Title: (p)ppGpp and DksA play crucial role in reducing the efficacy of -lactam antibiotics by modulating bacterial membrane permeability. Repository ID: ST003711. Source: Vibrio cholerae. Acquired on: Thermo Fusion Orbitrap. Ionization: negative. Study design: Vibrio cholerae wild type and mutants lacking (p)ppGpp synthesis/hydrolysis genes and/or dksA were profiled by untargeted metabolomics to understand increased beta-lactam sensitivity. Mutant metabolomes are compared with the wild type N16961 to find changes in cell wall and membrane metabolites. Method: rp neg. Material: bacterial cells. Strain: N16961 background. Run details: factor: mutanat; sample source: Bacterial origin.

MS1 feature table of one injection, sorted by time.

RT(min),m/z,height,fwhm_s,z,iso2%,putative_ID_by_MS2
10.31,401.1228,4.1e4,9,-,-,
10.34,307.1586,2.3e5,7,1,73,
10.40,250.1450,1.9e5,7,-,-,
10.42,297.1532,1.4e7,11,1,4,C16H25O3S-
10.42,365.1405,2.7e5,11,1,4,C17H26NaO5S-
10.45,276.1607,3.4e5,5,-,-,
10.48,243.1967,1.6e5,5,-,-,
10.51,424.2471,3.1e5,7,-,-,
10.54,518.2502,8.7e4,7,-,-,
10.54,297.2436,7.3e4,7,-,-,
10.57,719.4870,3.1e6,105,1,-,PG 32:1; C38H73O10P [M-H]-
10.57,745.5026,9.5e5,75,1,12,PG 34:2; C40H75O10P [M-H]-
10.57,473.2827,2.4e5,12,1,6,
10.60,309.1745,3.8e6,9,1,-,
10.60,347.1717,1.0e5,5,-,-,
10.60,374.1322,6.5e4,7,-,-,
10.60,377.1617,4.7e4,9,-,-,
10.60,442.1667,4.1e4,9,-,-,
10.63,132.9233,6.9e4,46,-,-,
10.66,450.2628,1.9e6,14,1,-,LPE 16:1; C21H42NO7P [M-H]-
10.66,269.2124,1.4e6,7,1,-,
10.66,321.1741,5.1e4,9,-,-,
10.69,323.1686,1.5e5,19,1,-,C18H27O3S-
10.69,455.2417,3.6e4,7,-,-,
10.72,311.2322,3.8e4,9,-,-,
10.75,311.1688,2.5e7,12,1,5,C17H27O3S-
10.75,275.1689,5.9e5,11,1,4,C14H27O3S-
10.75,379.1561,3.3e5,14,1,5,C18H28NaO5S-
10.78,353.2004,1.1e6,7,1,4,
10.78,362.2467,3.8e4,5,-,-,
10.87,397.2266,4.6e5,9,1,4,
10.87,756.4800,1.1e5,37,1,10,
10.90,688.4924,2.2e6,34,1,9,
10.90,421.2267,1.1e5,9,1,-,
10.93,481.2573,3.9e5,9,1,3,LPG 16:1; C22H43O9P [M-H]-
10.96,716.5240,5.4e5,28,1,10,PE 34:1; C39H76NO8P [M-H]-
10.96,441.2529,1.7e5,7,1,-,
10.99,662.4769,3.2e6,16,1,8,
10.99,660.4612,5.2e5,12,1,-,
10.99,730.4644,1.3e5,16,1,9,C36H70NNaO10P-
11.02,485.2791,6.8e4,7,-,-,
11.05,293.1794,3.6e6,9,1,4,C14H29O4S-
11.08,452.2784,3.3e6,7,1,3,
11.08,271.2281,1.0e5,7,-,-,
11.08,520.2658,9.4e4,7,-,-,
11.13,325.1844,2.1e7,16,1,4,C18H29O3S-
11.16,393.1718,2.4e5,14,1,5,
11.16,337.1843,5.4e4,27,1,-,
11.19,690.5080,1.0e5,12,1,11,PE 32:0; C37H74NO8P [M-H]-
11.19,742.5397,7.7e4,35,-,-,
11.22,478.2940,2.3e6,7,1,4,
11.22,546.2814,8.4e4,7,-,-,
11.22,369.2201,3.8e4,7,1,-,
11.25,297.2437,1.1e5,7,-,-,
11.28,271.2281,5.1e4,7,-,-,
11.31,714.5082,5.4e5,18,1,-,PE 34:2; C39H74NO8P [M-H]-
11.31,721.4924,3.0e5,105,1,2,
11.31,658.4457,6.8e4,11,1,-,PE 30:2; C35H66NO8P [M-H]-
11.31,671.4661,3.8e4,35,1,-,
11.40,409.2362,6.2e4,9,-,-,
11.43,337.2058,3.0e5,9,1,-,
11.46,688.4927,5.6e6,37,1,10,
11.46,449.3122,3.8e4,5,-,-,
11.49,483.2729,5.7e5,9,1,4,LPG 16:0; C22H45O9P [M-H]-
11.49,492.3098,6.3e4,5,-,-,
11.52,339.2001,1.4e7,18,1,5,
11.52,443.2476,4.5e4,9,-,-,
11.61,353.2158,4.7e4,45,1,-,
11.64,303.2001,4.5e4,14,-,-,
11.64,134.8945,3.9e4,51,-,-,
11.67,100.9334,3.8e5,73,-,-,
11.67,381.2319,1.5e5,9,1,5,
11.67,407.1875,9.4e4,21,1,-,
11.70,115.9205,6.8e5,73,-,-,
11.70,174.9560,4.9e5,9,-,-,
11.70,130.9440,4.1e5,50,1,3,
11.70,158.9784,1.4e5,16,-,-,
11.70,132.9233,1.2e5,62,-,-,
11.70,110.9756,7.8e4,61,-,-,
11.70,116.9207,7.6e4,73,1,14,
11.70,375.2755,5.9e4,9,-,-,
11.70,131.9442,5.3e4,61,-,-,
11.70,101.9336,4.9e4,64,-,-,
11.70,176.9980,4.6e4,135,-,-,C4H2F5O2-
11.70,117.9285,4.0e4,87,-,-,
11.75,509.2890,5.8e5,11,1,4,
11.75,756.4801,2.4e5,41,1,10,
11.75,747.5174,6.1e4,34,-,-,PG 34:1; C40H77O10P [M-H]-
11.75,824.4678,4.3e4,20,-,-,
11.75,751.4884,4.2e4,41,1,-,
11.78,693.4715,2.3e5,22,1,10,
11.78,226.9949,5.3e4,103,-,-,C5H2F7O2-
11.78,68.9955,4.9e4,139,-,-,
11.78,130.9924,4.2e4,100,-,-,
11.81,130.9440,4.0e5,25,-,-,
11.81,194.9886,4.8e4,80,-,-,
11.81,144.9917,4.2e4,105,-,-,
11.81,99.9256,4.0e4,75,-,-,
11.87,714.5084,9.7e5,18,1,6,PE 34:2; C39H74NO8P [M-H]-
11.87,818.4510,8.1e4,16,1,-,
